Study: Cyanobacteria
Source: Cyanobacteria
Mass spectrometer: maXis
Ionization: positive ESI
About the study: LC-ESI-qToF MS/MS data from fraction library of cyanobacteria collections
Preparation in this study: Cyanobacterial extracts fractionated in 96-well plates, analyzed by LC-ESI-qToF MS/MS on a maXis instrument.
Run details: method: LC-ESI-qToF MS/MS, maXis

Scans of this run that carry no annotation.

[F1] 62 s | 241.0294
84.9559 , 7
84.9779 , 7
134.9535 , 7
134.9743 , 7
135.9818 , 6
140.0609 , 8
146.9733 , 7
162.9733 , 100
163.9749 , 6
178.9475 , 7
180.9804 , 11
195.0298 , 10
209.1598 , 6
218.8906 , 7

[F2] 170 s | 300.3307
123.1236 , 31
140.1396 , 99
162.9729 , 67
166.0856 , 40
180.9864 , 32
220.9382 , 31
222.0126 , 32
240.9859 , 100
257.2768 , 34
259.0191 , 36
263.7319 , 33
265.0519 , 33
273.0184 , 31
298.3195 , 35

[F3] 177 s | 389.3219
149.0212 , 67
149.0993 , 58
167.0304 , 68
214.9899 , 46
231.0331 , 49
266.9789 , 62
291.0273 , 45
303.9686 , 48
308.9777 , 100
309.9753 , 49
311.9297 , 47
319.9011 , 43
349.0911 , 43
387.1365 , 46

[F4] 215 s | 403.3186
185.0823 , 66
201.0736 , 61
202.8919 , 69
214.0786 , 71
265.9612 , 71
317.2141 , 77
318.9245 , 65
322.8846 , 87
325.2092 , 76
360.9772 , 94
365.2047 , 63
365.9238 , 71
401.0299 , 65
401.2315 , 100

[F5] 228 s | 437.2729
135.0705 , 49
239.1559 , 100
240.0121 , 72
265.1485 , 58
265.9520 , 69
290.9545 , 56
300.9081 , 50
300.9496 , 55
301.0013 , 53
303.1153 , 76
370.8703 , 49
376.0229 , 62
398.2225 , 60
431.1711 , 60

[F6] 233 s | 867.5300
134.9988 , 6
226.9457 , 7
315.1944 , 6
437.1807 , 13
446.8336 , 7
453.1698 , 100
454.1706 , 22
455.1717 , 14
456.1573 , 7
456.1854 , 13
561.0768 , 6
648.0221 , 6
648.9342 , 7
804.9374 , 6

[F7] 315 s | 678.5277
218.1580 , 23
226.9654 , 21
248.1622 , 32
342.2083 , 21
343.1915 , 20
364.8708 , 21
369.2089 , 21
374.2278 , 100
375.2322 , 37
404.8732 , 23
519.3376 , 20
576.8729 , 20
579.3494 , 20
622.9494 , 22

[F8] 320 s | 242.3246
100.0730 , 38
107.9721 , 39
111.0790 , 28
124.9084 , 29
152.9510 , 24
159.9668 , 31
162.0093 , 28
162.9734 , 100
180.9824 , 31
186.9059 , 39
219.1804 , 39
240.2000 , 29

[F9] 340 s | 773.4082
132.9897 , 71
149.0233 , 75
222.0812 , 68
269.9550 , 70
293.1401 , 87
294.1487 , 67
395.2350 , 94
413.2852 , 78
549.0219 , 78
550.5242 , 78
624.7102 , 100
642.7778 , 68
675.7697 , 79
736.3260 , 68

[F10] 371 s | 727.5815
159.9734 , 89
256.9566 , 85
311.1700 , 79
364.2070 , 96
365.2102 , 92
389.8580 , 89
394.8359 , 100
428.8618 , 85
479.2496 , 94
568.8356 , 83
643.2879 , 81
706.4532 , 85
713.6802 , 85
724.5333 , 92

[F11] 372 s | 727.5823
107.9659 , 63
177.1088 , 72
226.9545 , 69
276.9537 , 100
318.1905 , 61
329.2020 , 72
360.2305 , 73
365.1340 , 67
463.8094 , 78
604.3540 , 64
638.4469 , 75
652.7750 , 64
673.3513 , 67
723.5054 , 69

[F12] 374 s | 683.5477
156.0749 , 84
222.1540 , 79
391.9075 , 72
422.8871 , 74
482.8607 , 89
495.8100 , 80
531.8978 , 80
582.2924 , 84
587.2870 , 72
592.0851 , 100
597.3160 , 92
598.3280 , 74
605.1566 , 72
680.4791 , 80

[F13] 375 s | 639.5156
275.2075 , 78
317.2464 , 68
335.1270 , 68
359.2411 , 68
391.1941 , 71
399.8842 , 75
434.8857 , 71
514.8360 , 85
516.7890 , 73
519.9277 , 90
567.8524 , 81
597.8207 , 75
604.7443 , 100
617.2517 , 88

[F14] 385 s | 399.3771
165.0114 , 10
208.1059 , 13
209.9096 , 11
231.8667 , 11
233.9012 , 9
283.2712 , 10
293.1988 , 11
304.1232 , 10
320.0598 , 9
397.1675 , 9
397.2368 , 8
397.2918 , 100

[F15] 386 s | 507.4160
155.0675 , 100
171.0597 , 93
227.1242 , 55
243.1258 , 75
255.9396 , 53
279.1563 , 61
287.1417 , 56
301.1737 , 51
362.4047 , 51
381.1919 , 66
418.0066 , 55
421.2324 , 57
449.8087 , 56
505.3806 , 54

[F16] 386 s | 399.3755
101.0545 , 9
123.1199 , 10
142.0869 , 9
188.8967 , 10
239.1615 , 9
263.1295 , 10
271.1525 , 14
283.8837 , 8
314.1882 , 9
337.3052 , 10
339.9856 , 8
376.1967 , 9
397.2466 , 10
397.2932 , 100

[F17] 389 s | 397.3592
73.1021 , 42
95.0457 , 45
134.0262 , 40
144.0789 , 41
157.1003 , 42
207.1071 , 41
223.0647 , 42
260.8940 , 48
261.0901 , 43
262.9227 , 44
271.1549 , 42
319.1650 , 100
322.2344 , 53
395.8039 , 41

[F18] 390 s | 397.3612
102.0629 , 31
121.0704 , 41
128.9563 , 33
133.0629 , 32
136.0794 , 32
142.0200 , 33
177.1034 , 36
195.1272 , 43
207.0983 , 100
263.1289 , 86
271.1510 , 94
319.1680 , 34
320.9064 , 33
351.8824 , 32

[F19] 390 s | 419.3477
133.0901 , 58
179.0647 , 66
240.1098 , 60
253.1451 , 89
266.9479 , 71
275.1638 , 100
293.1343 , 58
333.1622 , 77
341.1890 , 89
356.9845 , 79
359.1344 , 60
373.1682 , 58
388.2076 , 71
417.2245 , 97

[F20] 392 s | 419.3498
127.1428 , 49
142.0578 , 35
171.0642 , 36
264.9326 , 37
267.1526 , 43
293.1351 , 100
295.1325 , 47
337.1176 , 42
347.1948 , 36
347.3061 , 36
350.8825 , 35
357.2023 , 37
357.8344 , 36
417.1409 , 37

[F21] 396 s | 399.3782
95.0897 , 4
188.9172 , 5
231.1080 , 4
266.9143 , 3
298.1886 , 4
319.2320 , 3
332.9621 , 4
339.1911 , 4
346.4118 , 5
357.9424 , 3
374.1398 , 5
381.0103 , 4
397.2080 , 5
397.2917 , 100

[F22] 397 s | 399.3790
158.9600 , 4
174.0614 , 4
217.0475 , 4
240.9783 , 3
241.8903 , 4
251.8726 , 4
271.0747 , 4
310.2932 , 4
325.1602 , 4
333.9267 , 4
334.9164 , 4
367.9682 , 4
397.2907 , 100
397.7635 , 5

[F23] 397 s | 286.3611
149.1078 , 71
168.0990 , 100
202.1876 , 65
220.9254 , 73
267.2617 , 100
284.2967 , 84
284.3357 , 69

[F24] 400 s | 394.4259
111.1278 , 12
177.1087 , 13
195.1202 , 100
197.1178 , 13
241.1320 , 14
263.9371 , 12
289.1073 , 13
291.1204 , 12
304.3518 , 12
376.3271 , 12
377.3300 , 51
378.3170 , 14
378.8868 , 14
392.2923 , 13

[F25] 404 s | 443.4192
135.0065 , 42
188.1029 , 33
226.9460 , 71
230.1164 , 40
307.8961 , 41
339.1162 , 32
373.7030 , 41
377.3081 , 45
407.2942 , 46
423.2327 , 32
431.1246 , 47
441.2636 , 78
441.3521 , 39
441.7773 , 100

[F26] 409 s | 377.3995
125.1279 , 4
133.0869 , 5
134.0907 , 5
151.1022 , 5
175.1161 , 6
177.1139 , 9
183.2105 , 9
195.1229 , 100
196.1243 , 7
198.1342 , 4
333.8717 , 6
375.1011 , 5
375.1897 , 5
375.2568 , 15

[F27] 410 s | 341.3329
158.9681 , 57
161.0926 , 41
166.0472 , 53
194.1576 , 43
206.9462 , 58
219.0664 , 41
265.2066 , 39
266.9333 , 59
292.8893 , 44
300.8877 , 43
310.8995 , 43
327.2054 , 57
339.1827 , 46
339.2597 , 100

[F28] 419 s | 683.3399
149.0252 , 24
161.0804 , 19
226.9524 , 22
262.9118 , 24
275.1266 , 50
315.1226 , 26
323.7845 , 23
463.1407 , 38
481.1167 , 21
518.1957 , 27
535.1984 , 100
545.7803 , 20
609.7494 , 23
680.4716 , 20

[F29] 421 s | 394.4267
133.0838 , 10
177.1128 , 4
195.1219 , 100
196.1263 , 13
197.1262 , 4
377.3276 , 45
377.3730 , 5
378.3290 , 12
379.3336 , 4

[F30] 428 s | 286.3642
94.9062 , 29
119.9914 , 23
159.1189 , 22
160.9665 , 21
183.0751 , 21
218.8900 , 19
220.9378 , 23
222.2232 , 19
234.9931 , 19
235.1456 , 19
247.0833 , 21
284.2301 , 19
284.2886 , 43
284.3276 , 100

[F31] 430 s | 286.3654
112.0729 , 35
116.0745 , 47
141.1606 , 31
152.9453 , 32
160.1346 , 42
173.0399 , 35
177.1286 , 50
189.1611 , 38
245.9276 , 36
252.1005 , 45
260.1120 , 33
268.2911 , 47
279.1342 , 37
284.3280 , 100

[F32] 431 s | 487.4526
115.9566 , 26
133.0258 , 25
161.0801 , 25
221.1360 , 28
236.0069 , 23
268.9563 , 24
288.9156 , 23
293.1379 , 29
409.2210 , 24
428.7163 , 29
461.8729 , 25
484.9203 , 23
485.2867 , 100
485.3893 , 24

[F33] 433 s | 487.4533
128.9540 , 54
147.0866 , 45
154.9795 , 57
199.9449 , 46
288.9220 , 81
295.1377 , 48
303.1596 , 52
311.7949 , 53
399.9077 , 51
411.2437 , 46
453.7875 , 55
485.2903 , 48
485.4283 , 46
485.7834 , 100

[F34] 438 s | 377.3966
102.1001 , 4
133.0863 , 23
151.0970 , 6
152.1035 , 4
177.1138 , 10
195.1229 , 100
196.1272 , 4
197.1340 , 3
301.1528 , 3
375.2499 , 5

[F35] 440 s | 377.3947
99.1206 , 4
107.0683 , 5
127.1451 , 4
133.0862 , 20
136.9735 , 4
141.1666 , 4
151.0925 , 12
177.1121 , 9
183.2103 , 5
194.9841 , 4
195.1221 , 100
196.1255 , 8
264.9277 , 4
375.2457 , 6

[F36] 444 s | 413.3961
104.9981 , 100
173.0918 , 77
227.8948 , 75
229.9028 , 79
255.0886 , 98
276.9480 , 83
323.0869 , 83
329.1378 , 83
334.0147 , 77
352.2769 , 75
397.2875 , 85
411.2416 , 87
411.3909 , 79
411.7340 , 87

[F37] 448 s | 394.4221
128.9538 , 4
133.0847 , 9
134.0879 , 6
177.1092 , 5
183.2044 , 4
195.1232 , 100
196.1263 , 11
221.1689 , 4
370.1140 , 4
374.3060 , 4
377.3263 , 39
378.3368 , 10
391.3141 , 5
392.3060 , 5

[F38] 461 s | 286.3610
120.0953 , 56
141.1621 , 76
184.1072 , 51
208.9747 , 49
219.0280 , 65
220.9323 , 62
234.9928 , 53
245.1228 , 59
245.9272 , 50
267.2034 , 50
281.9301 , 62
284.2867 , 100
284.3427 , 72

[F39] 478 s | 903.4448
90.9714 , 86
158.9624 , 94
222.0808 , 100
226.9554 , 90
265.9691 , 80
429.2782 , 90
443.8622 , 82
498.1520 , 86
535.2067 , 100
628.8516 , 84
754.4748 , 88
755.2966 , 84
836.9278 , 92
858.9801 , 92

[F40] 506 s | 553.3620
158.9681 , 24
221.1209 , 21
280.9151 , 29
364.0656 , 23
419.1892 , 48
442.1724 , 21
453.1984 , 25
464.8405 , 24
467.1084 , 24
487.1087 , 22
507.8061 , 24
535.0151 , 25
550.6137 , 21
551.3511 , 100

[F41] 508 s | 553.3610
142.0579 , 19
200.9537 , 18
217.1009 , 16
240.2596 , 18
265.9604 , 18
346.0149 , 21
364.8600 , 16
419.1837 , 29
460.8430 , 17
550.5591 , 17
550.6385 , 26
551.3551 , 100
551.8222 , 20
553.3660 , 18

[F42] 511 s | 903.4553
158.9609 , 100
226.9499 , 54
263.1147 , 31
335.8932 , 30
461.0867 , 32
468.9388 , 34
498.9110 , 32
499.8972 , 39
598.7582 , 37
634.8789 , 37
751.9918 , 35
770.9179 , 40
828.3226 , 35
860.3932 , 35

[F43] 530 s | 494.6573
184.8848 , 36
198.8957 , 41
215.9488 , 36
226.9472 , 100
242.2840 , 39
288.9200 , 77
384.8122 , 41
396.2189 , 37
409.1636 , 47
430.9388 , 45
453.7785 , 39
465.2350 , 42
491.3290 , 40
492.2866 , 51

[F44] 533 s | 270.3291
98.0690 , 58
123.1115 , 76
135.0029 , 87
201.0732 , 65
244.8658 , 63
262.0938 , 100

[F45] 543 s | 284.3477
88.0747 , 66
102.0932 , 86
147.0214 , 70
154.9968 , 100
157.1221 , 84
169.0477 , 73
175.9730 , 75
209.1102 , 75
215.1962 , 77
216.9189 , 71
218.0369 , 86
229.2151 , 71
242.2435 , 79
244.2575 , 73

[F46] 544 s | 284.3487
102.0950 , 96
134.9695 , 94
141.9935 , 87
145.1214 , 85
184.8857 , 85
186.1824 , 89
188.8924 , 100
229.2118 , 92

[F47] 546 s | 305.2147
149.0271 , 100
157.0816 , 69
158.9877 , 31
184.8799 , 54
233.1473 , 63
245.1251 , 50
261.9238 , 49
262.8940 , 50
265.8543 , 57
303.0846 , 36
303.1365 , 43
303.1922 , 49

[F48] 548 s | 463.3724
145.0753 , 83
191.0638 , 75
242.0439 , 96
243.9515 , 85
266.2204 , 88
281.9017 , 79
288.9171 , 75
327.9303 , 90
359.2165 , 75
374.0786 , 100
374.2518 , 79
460.4854 , 73
461.2159 , 92

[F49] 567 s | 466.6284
173.1033 , 53
213.0715 , 44
214.2523 , 77
240.1490 , 41
242.2863 , 100
262.9245 , 44
343.4066 , 43
355.7800 , 46
378.3338 , 41
403.2451 , 50
456.6613 , 41
463.7860 , 49
464.2356 , 47
464.3028 , 78

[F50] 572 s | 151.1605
106.0667 , 27
107.0691 , 22
116.9667 , 22
120.0795 , 27
121.0894 , 28
126.9644 , 27
134.0975 , 31
135.1044 , 100
136.1048 , 51
149.0221 , 30
149.1168 , 28

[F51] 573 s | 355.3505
97.0494 , 54
185.0384 , 64
220.9355 , 55
273.0196 , 33
284.3044 , 92
288.9221 , 100
294.1205 , 64
313.2855 , 57
331.3097 , 64
353.2733 , 57
353.3052 , 58
355.3552 , 86

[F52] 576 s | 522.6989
226.9447 , 41
228.1242 , 43
269.1793 , 42
270.3231 , 100
306.8932 , 44
317.9041 , 43
320.8688 , 51
323.1800 , 42
334.8517 , 44
391.1987 , 44
397.2195 , 45
417.2437 , 54
503.3242 , 45
520.3351 , 45

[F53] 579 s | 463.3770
137.1301 , 48
155.1153 , 47
226.9519 , 100
242.2707 , 59
244.0796 , 52
262.9200 , 54
270.3210 , 53
287.1416 , 54
350.8121 , 61
370.7811 , 62
377.1879 , 48
389.2313 , 67
423.2527 , 47
461.2951 , 54

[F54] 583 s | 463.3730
142.1550 , 65
158.9681 , 58
168.9985 , 69
184.8940 , 61
199.1185 , 78
299.0646 , 66
326.8807 , 55
337.1226 , 61
342.6729 , 59
362.7493 , 61
398.8418 , 64
400.8352 , 77
441.0434 , 77
461.3251 , 100

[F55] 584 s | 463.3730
168.0658 , 89
171.0558 , 78
192.0587 , 70
212.2115 , 60
226.9489 , 81
242.2806 , 100
259.9571 , 84
262.9170 , 70
329.9236 , 60
393.2174 , 65
396.1794 , 59
415.1826 , 67
460.3121 , 73

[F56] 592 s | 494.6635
158.9635 , 35
218.9212 , 19
226.9469 , 100
242.2846 , 57
254.1726 , 19
270.3142 , 27
279.1526 , 22
288.9257 , 28
351.1918 , 21
362.9257 , 23
395.2284 , 18
407.1927 , 19
453.8093 , 19
492.5453 , 36

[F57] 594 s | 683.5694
158.9724 , 25
174.9968 , 21
227.9504 , 22
252.8766 , 20
307.2146 , 22
431.9332 , 22
472.9211 , 28
565.3566 , 22
565.4172 , 21
613.3281 , 21
639.0425 , 21
681.4868 , 100
681.5658 , 59
683.5768 , 36

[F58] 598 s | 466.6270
124.9648 , 49
142.0071 , 59
170.9483 , 65
217.1081 , 72
265.9579 , 91
283.1658 , 61
329.2509 , 61
384.2137 , 51
397.2334 , 67
419.2084 , 65
463.7734 , 61
464.2706 , 52
464.3007 , 100
464.7692 , 66

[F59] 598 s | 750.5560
260.9290 , 10
273.2725 , 12
335.0706 , 10
377.7550 , 10
441.3126 , 12
490.1760 , 11
497.4318 , 12
517.8741 , 10
693.3405 , 17
694.3563 , 12
709.3824 , 100
710.3808 , 39
711.3835 , 52
712.3834 , 25

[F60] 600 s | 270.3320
158.9624 , 77
165.1247 , 88
230.2515 , 85
252.2758 , 100
253.1743 , 79

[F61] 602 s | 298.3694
113.1510 , 70
129.9894 , 57
133.0857 , 73
159.9596 , 100
184.8833 , 63
186.1802 , 64
213.9822 , 79
233.1192 , 82
252.8842 , 70
253.2466 , 66
261.0349 , 86
296.0662 , 80
296.2374 , 73

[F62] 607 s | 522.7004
113.1344 , 78
157.0767 , 84
269.3273 , 86
275.3395 , 96
283.0059 , 94
295.2735 , 80
312.3282 , 80
388.8423 , 78
445.3441 , 80
456.2648 , 100
461.1229 , 92
478.8557 , 82
507.4281 , 82
521.1705 , 88

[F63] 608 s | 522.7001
174.9361 , 51
177.1167 , 55
252.8747 , 48
270.3139 , 85
304.2501 , 55
313.1612 , 49
317.1634 , 51
322.1474 , 51
374.3517 , 55
420.2764 , 47
501.3268 , 53
503.2846 , 60
504.3043 , 54
520.5786 , 100

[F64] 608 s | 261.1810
107.9690 , 42
200.8986 , 40
219.0916 , 48
228.8584 , 57
259.0738 , 48
259.1087 , 100
259.2090 , 43
259.2808 , 57

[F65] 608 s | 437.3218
158.9572 , 81
184.8860 , 76
188.0939 , 81
226.9509 , 66
294.9240 , 86
299.3554 , 83
301.1759 , 78
315.1044 , 62
320.8719 , 64
369.0921 , 64
402.2444 , 100
435.7166 , 74

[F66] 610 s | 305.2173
242.8866 , 90
267.1691 , 85
283.0887 , 73
303.1169 , 100
303.1454 , 42

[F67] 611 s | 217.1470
76.5006 , 100
181.6874 , 80
215.0842 , 82

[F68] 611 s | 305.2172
90.9468 , 37
238.9029 , 35
287.2217 , 36
303.1051 , 100
303.1483 , 41

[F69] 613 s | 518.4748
184.8956 , 17
186.8950 , 24
233.1497 , 25
249.0685 , 23
258.9431 , 22
305.1312 , 69
307.1375 , 17
311.8878 , 17
316.8481 , 20
361.1906 , 100
473.3121 , 73
474.3256 , 23
475.3204 , 31
479.3202 , 18

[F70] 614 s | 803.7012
158.9633 , 5
226.9496 , 12
260.1453 , 4
301.1472 , 7
302.1446 , 7
368.9392 , 4
413.2646 , 100
414.2658 , 27
415.2679 , 6
430.9131 , 8
432.2844 , 4
463.2133 , 4
489.3084 , 4
637.4032 , 5

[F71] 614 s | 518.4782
158.9672 , 65
177.1096 , 59
209.0801 , 80
270.3135 , 62
305.1323 , 51
318.3481 , 66
361.1930 , 62
381.9548 , 51
413.2451 , 55
413.2734 , 54
417.2495 , 65
473.3158 , 100
485.7790 , 66
503.3040 , 55

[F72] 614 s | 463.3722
127.1541 , 92
128.9554 , 59
158.9697 , 67
216.0919 , 78
226.9499 , 81
322.1831 , 65
351.6985 , 81
382.1609 , 59
385.2323 , 78
395.1723 , 62
434.0651 , 100
460.1522 , 67
460.3058 , 63
461.2782 , 70

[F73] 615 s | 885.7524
158.9681 , 12
175.1388 , 12
189.0885 , 11
226.9507 , 30
265.9638 , 16
410.1444 , 13
410.4731 , 20
413.2649 , 31
414.2655 , 14
494.5616 , 100
495.2968 , 29
495.5672 , 37
496.2951 , 13
707.8135 , 11

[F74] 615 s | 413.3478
109.1025 , 27
192.1355 , 27
226.9484 , 24
274.8080 , 23
301.1422 , 100
320.9529 , 25
337.1798 , 27
349.1813 , 36
353.2421 , 25
371.2483 , 27
375.3233 , 25
395.3680 , 41
410.4700 , 74
411.4716 , 36

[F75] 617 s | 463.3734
158.9644 , 100
199.0919 , 87
209.1181 , 56
233.0745 , 51
255.9461 , 53
265.9549 , 56
269.1804 , 73
271.0771 , 57
280.8910 , 53
293.2052 , 74
418.9774 , 54
461.1358 , 56
461.2555 , 54
461.2939 , 63

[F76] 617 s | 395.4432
148.1232 , 8
157.1066 , 9
159.1182 , 8
226.9548 , 8
257.0711 , 7
275.1646 , 8
275.2702 , 8
335.7202 , 8
345.3402 , 7
358.1358 , 8
389.3097 , 7
393.2085 , 100
393.3030 , 14
393.3758 , 10

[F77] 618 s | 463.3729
158.9630 , 100
226.9472 , 65
270.3170 , 56
297.0397 , 59
337.1573 , 56
340.7731 , 64
393.1954 , 86
399.1259 , 58
410.1970 , 56
415.2945 , 57
427.7335 , 58
430.8874 , 56
431.9123 , 51
461.7686 , 60

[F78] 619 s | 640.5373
215.0870 , 69
226.9538 , 100
230.9916 , 67
265.9570 , 60
283.2617 , 70
311.2979 , 86
432.9095 , 64
569.3184 , 86
569.3556 , 81
587.4390 , 70
590.7375 , 63
604.8505 , 62
637.5342 , 97
638.5964 , 77

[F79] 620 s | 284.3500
174.9881 , 80
208.1883 , 100
267.2778 , 78
280.2791 , 78
282.2112 , 96
282.2713 , 86

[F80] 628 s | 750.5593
158.9618 , 5
709.3810 , 100
710.3835 , 31
711.3774 , 45
712.3830 , 19

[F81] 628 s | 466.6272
158.9616 , 32
186.0087 , 36
199.0886 , 29
226.9423 , 56
227.9494 , 36
254.1523 , 32
265.9620 , 55
291.9304 , 35
427.2827 , 100
427.6948 , 45
447.3970 , 33
463.7686 , 42
464.2757 , 35
464.5660 , 34

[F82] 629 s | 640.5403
133.0795 , 39
158.9622 , 95
226.9532 , 41
235.1310 , 40
283.2596 , 47
296.1921 , 45
353.2252 , 38
361.2052 , 38
388.8362 , 43
557.2592 , 41
607.4004 , 41
635.8296 , 50
637.5416 , 100
638.5468 , 57

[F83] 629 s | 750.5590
226.9476 , 4
693.3429 , 4
694.3537 , 3
709.3787 , 100
710.3854 , 49
710.5547 , 3
711.3805 , 73
712.3794 , 22
713.3877 , 10

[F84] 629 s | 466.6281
129.9852 , 37
199.0943 , 47
226.9527 , 100
242.3032 , 43
265.9592 , 37
283.1783 , 65
389.3230 , 44
397.0561 , 38
400.6644 , 57
402.2192 , 43
427.2729 , 87
463.2799 , 50
463.7783 , 64
464.7763 , 44

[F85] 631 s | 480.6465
126.1283 , 61
158.9643 , 63
184.1006 , 81
188.0962 , 100
226.9460 , 66
241.9133 , 77
285.7996 , 69
286.0957 , 76
315.8600 , 84
413.3372 , 63
436.0314 , 69
441.2971 , 66
461.2744 , 69
478.3183 , 76

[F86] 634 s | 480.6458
184.8848 , 26
226.2710 , 28
254.2801 , 58
303.1301 , 33
324.3548 , 28
339.0273 , 26
345.9015 , 30
347.1757 , 26
362.9899 , 24
364.8840 , 24
441.2944 , 100
442.2996 , 29
458.9835 , 28
477.4533 , 23

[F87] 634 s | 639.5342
158.9627 , 100
216.1125 , 38
226.9515 , 83
227.9623 , 45
296.1966 , 37
364.9296 , 41
430.9286 , 36
569.3154 , 58
607.8636 , 37
625.4984 , 47
635.9022 , 38
637.3420 , 45
637.4403 , 41
637.5381 , 95

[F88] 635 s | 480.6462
184.8793 , 66
254.2826 , 70
255.2836 , 73
256.2995 , 73
311.1994 , 55
349.1804 , 48
364.8876 , 60
411.8547 , 49
441.2950 , 100
442.2910 , 53
462.8578 , 53
477.3097 , 56
477.4922 , 52
478.7904 , 79

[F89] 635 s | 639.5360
129.9833 , 51
150.1259 , 43
184.8956 , 40
226.9501 , 63
245.1119 , 35
432.8512 , 38
457.7990 , 35
461.3308 , 37
494.4627 , 35
570.3303 , 34
571.3415 , 33
612.1782 , 34
637.4612 , 43
637.5374 , 100

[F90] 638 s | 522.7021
131.0696 , 24
177.1152 , 45
185.1360 , 25
221.1427 , 25
225.1225 , 29
252.8742 , 33
270.3141 , 39
320.8625 , 30
346.1262 , 24
388.8507 , 26
401.1386 , 24
482.5152 , 26
520.5795 , 100
520.6520 , 32

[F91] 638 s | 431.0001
90.9788 , 10
133.0980 , 8
158.9623 , 16
226.9491 , 100
227.9483 , 14
265.9631 , 8
291.2069 , 8
294.9358 , 23
297.0109 , 8
299.1033 , 8
428.2824 , 9
429.2231 , 8
429.3281 , 21
429.3707 , 8
